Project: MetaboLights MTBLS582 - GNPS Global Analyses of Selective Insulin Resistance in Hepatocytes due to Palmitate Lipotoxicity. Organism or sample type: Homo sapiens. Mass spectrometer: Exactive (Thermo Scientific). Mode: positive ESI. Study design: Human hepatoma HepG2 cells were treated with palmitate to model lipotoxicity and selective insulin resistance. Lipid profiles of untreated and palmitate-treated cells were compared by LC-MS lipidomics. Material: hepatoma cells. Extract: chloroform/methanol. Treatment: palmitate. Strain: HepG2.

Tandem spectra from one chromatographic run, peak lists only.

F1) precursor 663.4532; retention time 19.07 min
# TALL (>50%)
495.265, 439.203
# MEDIUM (15-50%)
551.328, 383.140
# SHORT (<15%)
607.390, 327.078

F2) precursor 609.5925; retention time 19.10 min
# TALL (>50%)
310.310, 308.294
# MEDIUM (15-50%)
309.326, 325.321, 327.336, 307.310
# SHORT (<15%)
591.582, 355.070, 285.009, 299.062, 239.094

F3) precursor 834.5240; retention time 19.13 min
# TALL (>50%)
184.073
# MEDIUM (15-50%)
236.029, 134.982
# SHORT (<15%)
86.097, 125.000, 146.982, 651.527

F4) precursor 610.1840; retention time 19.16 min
# TALL (>50%)
310.309, 308.293
# MEDIUM (15-50%)
325.321, 309.297, 311.314, 307.310, 327.337, 309.327, 355.070, 285.009
# SHORT (<15%)
239.095, 299.061, 91.058, 591.582

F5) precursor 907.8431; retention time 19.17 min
# TALL (>50%)
308.294
# MEDIUM (15-50%)
325.321, 307.311, 589.567
# SHORT (<15%)
146.982

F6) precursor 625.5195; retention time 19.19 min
# TALL (>50%)
308.294
# MEDIUM (15-50%)
325.321, 307.310, 589.566

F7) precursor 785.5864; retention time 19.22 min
# TALL (>50%)
184.073
# SHORT (<15%)
86.097, 146.982, 185.077, 125.000, 236.029, 602.511

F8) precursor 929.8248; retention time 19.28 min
# TALL (>50%)
929.824, 629.559
# MEDIUM (15-50%)
184.073
# SHORT (<15%)
185.077, 86.097

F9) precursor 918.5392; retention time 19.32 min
# TALL (>50%)
146.982, 599.501
# MEDIUM (15-50%)
723.493, 782.565, 86.097, 577.518

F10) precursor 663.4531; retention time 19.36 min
# TALL (>50%)
495.265
# MEDIUM (15-50%)
439.203, 551.328, 383.140
# SHORT (<15%)
607.390, 327.078

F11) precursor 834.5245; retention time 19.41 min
# TALL (>50%)
236.029
# MEDIUM (15-50%)
134.982, 184.073
# SHORT (<15%)
621.485, 124.037, 146.982, 86.097

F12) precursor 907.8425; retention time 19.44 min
# TALL (>50%)
308.294
# MEDIUM (15-50%)
325.321, 307.311, 589.566

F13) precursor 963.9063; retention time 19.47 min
# TALL (>50%)
381.383, 645.629
# MEDIUM (15-50%)
100.113, 364.357
# SHORT (<15%)
663.543, 662.539, 117.139

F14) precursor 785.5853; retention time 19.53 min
# TALL (>50%)
184.073
# MEDIUM (15-50%)
236.029
# SHORT (<15%)
86.097, 146.982, 134.982, 185.077, 125.000, 602.511

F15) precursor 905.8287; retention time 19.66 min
# TALL (>50%)
308.294, 324.289
# MEDIUM (15-50%)
307.310, 325.321, 323.306, 605.561, 589.563
# SHORT (<15%)
341.317

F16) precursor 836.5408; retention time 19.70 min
# TALL (>50%)
184.073, 236.029
# MEDIUM (15-50%)
134.982
# SHORT (<15%)
86.097, 623.501, 124.037, 125.000, 146.982

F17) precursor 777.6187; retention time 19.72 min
# TALL (>50%)
198.089
# MEDIUM (15-50%)
199.092
# SHORT (<15%)
139.015, 86.097, 578.520, 184.073

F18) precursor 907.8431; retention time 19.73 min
# TALL (>50%)
308.294
# MEDIUM (15-50%)
325.321, 307.310, 589.566

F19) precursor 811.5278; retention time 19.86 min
# TALL (>50%)
184.073
# MEDIUM (15-50%)
236.029, 134.982
# SHORT (<15%)
86.097, 185.077, 146.982, 125.000, 237.033

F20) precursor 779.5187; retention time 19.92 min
# TALL (>50%)
441.237
# MEDIUM (15-50%)
549.490
# SHORT (<15%)
176.992, 339.290, 102.055, 83.086

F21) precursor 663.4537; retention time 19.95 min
# TALL (>50%)
495.265, 439.203
# MEDIUM (15-50%)
551.328, 383.140
# SHORT (<15%)
607.390, 381.382, 327.078, 100.113, 645.626

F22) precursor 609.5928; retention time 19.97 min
# TALL (>50%)
310.310, 308.294
# MEDIUM (15-50%)
325.321, 307.310, 309.326, 327.337
# SHORT (<15%)
591.582

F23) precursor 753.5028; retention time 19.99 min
# TALL (>50%)
441.237, 415.222
# MEDIUM (15-50%)
176.992, 570.526
# SHORT (<15%)
694.510, 313.273

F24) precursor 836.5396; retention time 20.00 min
# TALL (>50%)
236.029, 184.073
# MEDIUM (15-50%)
134.982
# SHORT (<15%)
146.982, 86.097, 623.502, 653.545, 124.037, 125.000

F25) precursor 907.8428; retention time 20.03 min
# TALL (>50%)
308.294
# MEDIUM (15-50%)
307.310, 325.321, 589.566

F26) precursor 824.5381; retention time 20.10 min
# TALL (>50%)
146.982, 573.484
# MEDIUM (15-50%)
184.073, 697.476, 756.550, 86.097, 551.502, 236.029
# SHORT (<15%)
95.086

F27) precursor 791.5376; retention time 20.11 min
# TALL (>50%)
650.519, 120.966, 184.073
# MEDIUM (15-50%)
164.008, 628.535
# SHORT (<15%)
185.076, 748.498, 578.520, 342.309, 186.077, 341.304, 198.088

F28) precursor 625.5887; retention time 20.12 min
# TALL (>50%)
308.294
# MEDIUM (15-50%)
325.321, 307.310, 589.566
# SHORT (<15%)
265.252, 247.242

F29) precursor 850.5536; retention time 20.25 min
# TALL (>50%)
146.982, 599.500
# MEDIUM (15-50%)
723.492, 782.566, 86.097, 577.518, 184.074
# SHORT (<15%)
95.086

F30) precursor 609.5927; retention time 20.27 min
# TALL (>50%)
310.310, 308.294
# MEDIUM (15-50%)
309.326, 327.337, 325.321, 307.310
# SHORT (<15%)
591.582

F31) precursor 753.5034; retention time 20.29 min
# TALL (>50%)
415.221, 441.237, 176.992
# SHORT (<15%)
313.273

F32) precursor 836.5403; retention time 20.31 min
# TALL (>50%)
236.029, 184.073
# MEDIUM (15-50%)
134.982
# SHORT (<15%)
146.981, 86.097, 623.503, 124.037

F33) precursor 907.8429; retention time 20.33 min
# TALL (>50%)
308.294
# MEDIUM (15-50%)
307.310, 325.321, 589.566

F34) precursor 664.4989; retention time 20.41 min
# TALL (>50%)
496.269
# MEDIUM (15-50%)
552.330, 495.266, 440.205, 439.201, 382.386
# SHORT (<15%)
383.138, 100.112, 384.144, 351.230, 381.382, 313.274, 327.075, 608.394

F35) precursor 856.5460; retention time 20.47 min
# TALL (>50%)
206.019, 134.982
# MEDIUM (15-50%)
788.513, 673.517
# SHORT (<15%)
626.521, 709.664

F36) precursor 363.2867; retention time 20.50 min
# TALL (>50%)
90.977, 363.287
# MEDIUM (15-50%)
158.964
# SHORT (<15%)
89.060

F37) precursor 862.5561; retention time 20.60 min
# TALL (>50%)
236.029
# MEDIUM (15-50%)
134.982, 184.073
# SHORT (<15%)
649.517, 236.052

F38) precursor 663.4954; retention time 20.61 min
# TALL (>50%)
663.493
# MEDIUM (15-50%)
495.265, 439.203
# SHORT (<15%)
551.328, 313.273, 351.228, 383.138, 324.259, 381.384, 407.255, 323.256, 100.113, 607.392, 645.626

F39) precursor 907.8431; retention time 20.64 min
# TALL (>50%)
308.295
# MEDIUM (15-50%)
325.321, 307.310, 589.566

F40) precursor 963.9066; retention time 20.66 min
# TALL (>50%)
381.383, 645.628
# MEDIUM (15-50%)
100.113, 364.356
# SHORT (<15%)
663.546, 662.538, 117.139

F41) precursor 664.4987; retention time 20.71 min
# TALL (>50%)
496.269, 440.207
# MEDIUM (15-50%)
495.265, 439.202, 552.330
# SHORT (<15%)
382.383, 383.138, 351.228, 313.273, 381.382, 608.391, 100.112, 384.145, 92.111

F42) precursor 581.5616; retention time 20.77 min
# TALL (>50%)
308.294, 282.279
# MEDIUM (15-50%)
299.305, 325.320, 281.295, 307.311
# SHORT (<15%)
563.555

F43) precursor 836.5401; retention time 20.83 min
# TALL (>50%)
236.029
# MEDIUM (15-50%)
134.982, 184.073
# SHORT (<15%)
623.498, 146.982, 653.548, 124.037, 86.097

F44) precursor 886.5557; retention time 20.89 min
# TALL (>50%)
236.029
# MEDIUM (15-50%)
134.982
# SHORT (<15%)
673.515, 124.037, 651.534

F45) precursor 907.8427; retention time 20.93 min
# TALL (>50%)
308.294
# MEDIUM (15-50%)
325.321, 307.310, 589.566

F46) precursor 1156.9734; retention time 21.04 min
# TALL (>50%)
616.496, 615.496, 589.479, 590.483
# SHORT (<15%)
563.463, 564.464, 901.846, 480.944, 1055.397, 1111.851, 94.100

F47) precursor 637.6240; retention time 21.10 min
# TALL (>50%)
338.341, 308.294, 355.368
# MEDIUM (15-50%)
381.383, 619.612, 100.112, 337.357, 307.311, 325.320, 310.309
# SHORT (<15%)
336.326, 364.358, 339.288

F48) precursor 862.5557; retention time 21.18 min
# TALL (>50%)
236.029
# MEDIUM (15-50%)
134.982
# SHORT (<15%)
649.516, 184.073, 124.037

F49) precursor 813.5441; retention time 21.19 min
# TALL (>50%)
184.073
# MEDIUM (15-50%)
236.029, 134.982
# SHORT (<15%)
86.097, 125.000, 185.077, 237.032

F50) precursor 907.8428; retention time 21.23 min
# TALL (>50%)
308.295
# MEDIUM (15-50%)
325.321, 307.311, 589.566

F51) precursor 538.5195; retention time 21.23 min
# TALL (>50%)
282.279
# SHORT (<15%)
300.287, 283.285, 254.248, 310.310

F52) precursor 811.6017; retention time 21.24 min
# TALL (>50%)
184.073
# MEDIUM (15-50%)
146.982
# SHORT (<15%)
86.097, 628.531, 606.551, 125.000

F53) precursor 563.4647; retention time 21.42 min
# TALL (>50%)
563.462
# MEDIUM (15-50%)
282.279
# SHORT (<15%)
308.294, 281.295, 299.303, 285.241, 313.270, 307.311, 325.322, 251.061, 195.100, 81.977

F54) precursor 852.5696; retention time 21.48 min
# TALL (>50%)
146.982, 601.517
# MEDIUM (15-50%)
784.582, 725.510, 579.538, 86.097
# SHORT (<15%)
184.073, 195.037, 812.521

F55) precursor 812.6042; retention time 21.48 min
# TALL (>50%)
236.029, 184.073
# MEDIUM (15-50%)
134.982
# SHORT (<15%)
599.500, 86.097, 146.982, 124.037

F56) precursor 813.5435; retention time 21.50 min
# TALL (>50%)
184.073, 236.029
# MEDIUM (15-50%)
134.982
# SHORT (<15%)
86.097, 237.032, 125.000, 185.076

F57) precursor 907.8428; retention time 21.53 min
# TALL (>50%)
308.294
# MEDIUM (15-50%)
325.321, 307.310, 589.566

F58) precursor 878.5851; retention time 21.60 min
# TALL (>50%)
146.982, 627.530
# MEDIUM (15-50%)
751.524, 810.593, 86.097, 605.549
# SHORT (<15%)
252.003, 184.072

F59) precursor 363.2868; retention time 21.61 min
# TALL (>50%)
90.977, 363.287
# MEDIUM (15-50%)
158.964
# SHORT (<15%)
321.239, 226.951, 89.060

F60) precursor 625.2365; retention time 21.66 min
# TALL (>50%)
308.295
# MEDIUM (15-50%)
325.321, 307.311, 589.566

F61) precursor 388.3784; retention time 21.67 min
# TALL (>50%)
89.060, 133.086, 116.968, 195.036
# MEDIUM (15-50%)
177.113
# SHORT (<15%)
152.989

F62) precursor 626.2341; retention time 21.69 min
# TALL (>50%)
308.293
# MEDIUM (15-50%)
309.298, 325.321, 307.310, 326.325
# SHORT (<15%)
590.569, 589.566, 239.095

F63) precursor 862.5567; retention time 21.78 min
# TALL (>50%)
236.029
# MEDIUM (15-50%)
134.982
# SHORT (<15%)
649.517

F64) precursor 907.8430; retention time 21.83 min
# TALL (>50%)
308.294
# MEDIUM (15-50%)
325.321, 307.310, 589.566

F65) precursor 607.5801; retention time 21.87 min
# TALL (>50%)
308.294
# MEDIUM (15-50%)
307.311, 325.321
# SHORT (<15%)
310.310, 324.290, 265.253, 589.566

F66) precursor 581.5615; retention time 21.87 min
# TALL (>50%)
282.279, 308.294
# MEDIUM (15-50%)
325.321, 307.311, 281.295, 299.306
# SHORT (<15%)
563.553

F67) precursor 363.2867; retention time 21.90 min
# TALL (>50%)
90.977, 363.286
# MEDIUM (15-50%)
158.964

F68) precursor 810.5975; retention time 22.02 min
# TALL (>50%)
146.982, 627.526
# MEDIUM (15-50%)
86.097, 605.551, 751.525
# SHORT (<15%)
184.074, 264.268, 206.018, 109.101, 95.086, 724.098, 402.108

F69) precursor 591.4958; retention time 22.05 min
# TALL (>50%)
591.487, 310.310
# MEDIUM (15-50%)
308.295
# SHORT (<15%)
307.307, 309.324, 313.270, 325.318, 327.335, 89.060, 299.687, 455.859

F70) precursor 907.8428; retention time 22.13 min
# TALL (>50%)
308.294
# MEDIUM (15-50%)
325.321, 307.310, 589.566

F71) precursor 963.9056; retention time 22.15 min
# TALL (>50%)
381.383, 645.628
# MEDIUM (15-50%)
100.113, 364.357
# SHORT (<15%)
663.543, 662.539, 117.139

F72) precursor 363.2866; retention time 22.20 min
# TALL (>50%)
90.977, 363.286
# MEDIUM (15-50%)
158.964

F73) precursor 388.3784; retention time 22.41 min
# TALL (>50%)
89.060, 133.086
# MEDIUM (15-50%)
116.968, 195.036
# SHORT (<15%)
177.112, 371.226, 152.989

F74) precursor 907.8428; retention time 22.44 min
# TALL (>50%)
308.294
# MEDIUM (15-50%)
307.310, 325.321, 589.566

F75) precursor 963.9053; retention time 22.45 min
# TALL (>50%)
381.383, 645.628
# MEDIUM (15-50%)
100.112, 364.357
# SHORT (<15%)
663.544, 662.543

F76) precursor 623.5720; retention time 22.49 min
# TALL (>50%)
308.294, 324.289
# MEDIUM (15-50%)
323.306, 325.321, 307.310, 341.315, 306.279, 605.560
# SHORT (<15%)
587.549, 305.294, 310.310, 324.325, 296.296

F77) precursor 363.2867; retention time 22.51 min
# TALL (>50%)
90.977, 363.286
# MEDIUM (15-50%)
158.964
# SHORT (<15%)
321.240, 226.951

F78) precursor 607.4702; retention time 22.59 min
# TALL (>50%)
308.294
# MEDIUM (15-50%)
307.310, 325.321
# SHORT (<15%)
310.310, 324.288, 589.564, 323.304, 247.241

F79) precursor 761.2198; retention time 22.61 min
# TALL (>50%)
184.073
# MEDIUM (15-50%)
167.055, 299.061, 91.058, 300.062, 301.059
# SHORT (<15%)
361.027, 226.951, 239.095, 360.029, 86.097, 359.027, 302.060, 362.025

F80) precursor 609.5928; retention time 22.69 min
# TALL (>50%)
310.310, 308.294
# MEDIUM (15-50%)
309.326, 327.337, 325.321, 307.310
# SHORT (<15%)
591.582

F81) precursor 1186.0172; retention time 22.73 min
# TALL (>50%)
618.513, 617.510
# MEDIUM (15-50%)
591.494
# SHORT (<15%)
592.495, 201.207

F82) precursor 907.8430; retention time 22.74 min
# TALL (>50%)
308.295
# MEDIUM (15-50%)
307.310, 325.321, 589.566

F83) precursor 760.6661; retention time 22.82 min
# TALL (>50%)
184.073, 299.062
# MEDIUM (15-50%)
167.055, 91.058, 301.059, 300.062, 361.026, 359.028, 360.028, 239.094
# SHORT (<15%)
225.043, 226.951, 417.036, 195.036

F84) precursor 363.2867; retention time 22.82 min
# TALL (>50%)
90.977, 363.287
# MEDIUM (15-50%)
158.964
# SHORT (<15%)
226.951, 321.240

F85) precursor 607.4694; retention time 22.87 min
# TALL (>50%)
308.295
# MEDIUM (15-50%)
307.310, 325.321
# SHORT (<15%)
310.310, 324.289, 589.565, 323.305

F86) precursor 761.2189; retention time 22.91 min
# TALL (>50%)
184.073
# MEDIUM (15-50%)
299.062, 301.059
# SHORT (<15%)
91.058, 300.063, 167.055, 86.097, 226.950, 216.923, 239.095, 361.026, 185.077, 125.000, 116.968

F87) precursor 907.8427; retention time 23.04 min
# TALL (>50%)
308.294
# MEDIUM (15-50%)
325.321, 307.310, 589.566

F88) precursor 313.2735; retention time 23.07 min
# TALL (>50%)
313.273
# MEDIUM (15-50%)
95.086, 85.102, 81.071, 109.101, 83.086
# SHORT (<15%)
257.247, 123.117, 97.102, 89.060, 239.237, 103.076, 137.132, 111.117

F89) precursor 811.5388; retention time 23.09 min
# TALL (>50%)
217.018
# MEDIUM (15-50%)
184.073, 617.512
# SHORT (<15%)
146.982, 264.268, 206.019

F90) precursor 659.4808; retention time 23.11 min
# TALL (>50%)
591.495
# SHORT (<15%)
90.977, 359.313, 358.310, 105.070, 386.339, 387.346, 385.330

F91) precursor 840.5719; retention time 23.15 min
# TALL (>50%)
236.029
# MEDIUM (15-50%)
134.982, 184.073
# SHORT (<15%)
605.545, 124.037
